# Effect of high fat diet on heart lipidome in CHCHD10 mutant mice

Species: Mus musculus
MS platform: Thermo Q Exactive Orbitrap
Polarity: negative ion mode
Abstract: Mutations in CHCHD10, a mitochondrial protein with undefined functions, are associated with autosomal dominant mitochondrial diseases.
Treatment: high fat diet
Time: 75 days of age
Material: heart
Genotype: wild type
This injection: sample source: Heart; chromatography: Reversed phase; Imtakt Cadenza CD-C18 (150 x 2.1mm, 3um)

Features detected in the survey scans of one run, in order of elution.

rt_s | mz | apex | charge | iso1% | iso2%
372 | 1087.6339 | 3.4e5 | 1 | 43 | -
372 | 1119.6253 | 3.0e5 | 1 | 104 | -
372 | 688.2615 | 2.8e5 | - | - | -
372 | 1598.9806 | 2.7e5 | 1 | 94 | -
372 | 1547.9851 | 1.9e5 | 1 | 92 | -
372 | 540.0058 | 1.8e5 | - | - | -
372 | 1187.6122 | 1.6e5 | - | - | -
372 | 654.3106 | 1.5e5 | - | - | -
372 | 1165.6209 | 1.4e5 | - | - | -
372 | 727.2647 | 1.3e5 | 1 | 42 | -
372 | 540.6665 | 1.2e5 | - | - | -
372 | 1566.9643 | 1.1e5 | - | - | -
372 | 834.5332 | 1.1e5 | - | - | -
372 | 1024.6468 | 9.7e4 | - | - | -
372 | 1520.9651 | 8.3e4 | - | - | -
374 | 670.2887 | 5.1e5 | 1 | 31 | -
374 | 1171.6381 | 3.3e5 | 1 | 58 | -
374 | 660.2896 | 2.8e5 | - | - | -
374 | 523.3047 | 2.3e5 | - | - | -
374 | 692.2799 | 1.9e5 | - | - | -
374 | 738.2770 | 1.4e5 | - | - | -
374 | 690.2563 | 9.8e4 | - | - | -
375 | 269.2122 | 6.0e5 | 1 | 23 | -
375 | 676.3056 | 5.8e5 | 1 | 31 | -
375 | 540.3646 | 3.0e5 | - | - | -
375 | 625.3101 | 2.8e5 | 1 | 37 | -
375 | 1466.9712 | 1.3e5 | - | - | -
375 | 744.2933 | 1.1e5 | - | - | -
375 | 693.2941 | 9.4e4 | - | - | -
375 | 351.2207 | 9.2e4 | - | - | -
375 | 753.2417 | 8.1e4 | - | - | -
375 | 294.1791 | 7.5e4 | - | - | -
376 | 1136.7102 | 3.7e5 | 1 | 55 | -
376 | 325.2747 | 2.6e5 | 1 | 25 | -
376 | 694.9942 | 1.3e5 | 1 | 54 | -
376 | 321.2102 | 9.4e4 | - | - | -
376 | 1067.7164 | 6.6e4 | - | - | -
376 | 710.2438 | 5.3e4 | - | - | -
377 | 1085.7135 | 1.6e5 | 1 | 74 | -
377 | 1204.6969 | 9.7e4 | - | - | -
377 | 1152.6881 | 8.7e4 | - | - | -
377 | 422.2677 | 6.5e4 | - | - | -
377 | 1079.6712 | 6.5e4 | - | - | -
378 | 1101.7823 | 6.0e5 | 1 | 54 | -
378 | 593.3045 | 5.0e5 | 1 | 27 | -
378 | 563.3617 | 4.7e5 | 1 | 37 | 28
378 | 625.3618 | 3.7e5 | 1 | 31 | -
378 | 709.3655 | 2.9e5 | 1 | 42 | -
378 | 657.3525 | 2.1e5 | - | - | -
378 | 1013.7308 | 2.1e5 | - | - | -
378 | 639.3446 | 1.8e5 | 1 | 34 | -
378 | 703.3511 | 1.5e5 | 1 | 25 | -
378 | 1169.7690 | 1.4e5 | - | - | -
378 | 693.3485 | 1.3e5 | - | - | -
378 | 1118.7738 | 1.1e5 | - | - | -
378 | 570.3155 | 8.1e4 | - | - | -
378 | 512.3633 | 7.3e4 | - | - | -
378 | 617.4156 | 6.2e4 | - | - | -
378 | 1146.6531 | 6.0e4 | - | - | -
379 | 484.3314 | 4.6e5 | - | - | -
379 | 556.3187 | 4.1e5 | - | - | -
379 | 1006.6864 | 2.7e5 | 1 | 60 | -
379 | 702.3209 | 2.4e5 | - | - | -
379 | 1162.7253 | 2.4e5 | 1 | 69 | -
379 | 497.2882 | 1.7e5 | - | - | -
379 | 1155.6831 | 1.5e5 | 1 | 56 | -
379 | 521.2828 | 1.5e5 | - | - | -
379 | 658.3688 | 1.4e5 | - | - | -
379 | 1266.9833 | 1.2e5 | - | - | -
379 | 1111.7272 | 1.2e5 | 1 | 56 | -
379 | 631.3492 | 1.1e5 | - | - | -
379 | 599.2975 | 1.1e5 | - | - | -
379 | 660.3499 | 9.4e4 | - | - | -
379 | 719.3152 | 8.2e4 | - | - | -
379 | 609.3514 | 8.2e4 | - | - | -
379 | 1179.7129 | 7.1e4 | - | - | -
379 | 235.9259 | 6.4e4 | - | - | -
379 | 721.3216 | 6.4e4 | - | - | -
380 | 1087.6942 | 5.3e5 | 1 | 62 | 20
380 | 618.3179 | 3.6e5 | - | - | -
380 | 548.3015 | 2.1e5 | 1 | 33 | -
380 | 771.3370 | 1.1e5 | - | - | -
380 | 764.2921 | 8.3e4 | - | - | -
380 | 714.2767 | 7.6e4 | - | - | -
380 | 680.3256 | 7.1e4 | - | - | -
380 | 1104.6873 | 5.7e4 | - | - | -
382 | 696.3043 | 1.8e5 | 1 | 38 | -
382 | 650.3071 | 1.8e5 | - | - | -
382 | 711.2699 | 1.5e5 | - | - | -
382 | 651.3253 | 1.3e5 | - | - | -
382 | 686.3049 | 1.2e5 | - | - | -
382 | 483.2898 | 1.0e5 | - | - | -
382 | 597.2822 | 8.2e4 | - | - | -
382 | 529.2953 | 6.2e4 | - | - | -
382 | 516.2486 | 5.6e4 | - | - | -
383 | 980.6706 | 5.0e5 | 1 | 61 | -
383 | 599.3202 | 3.8e5 | - | - | -
383 | 550.2558 | 3.0e5 | 1 | 27 | -
383 | 519.2665 | 1.3e5 | - | - | -
383 | 1048.6574 | 1.2e5 | 1 | 60 | -
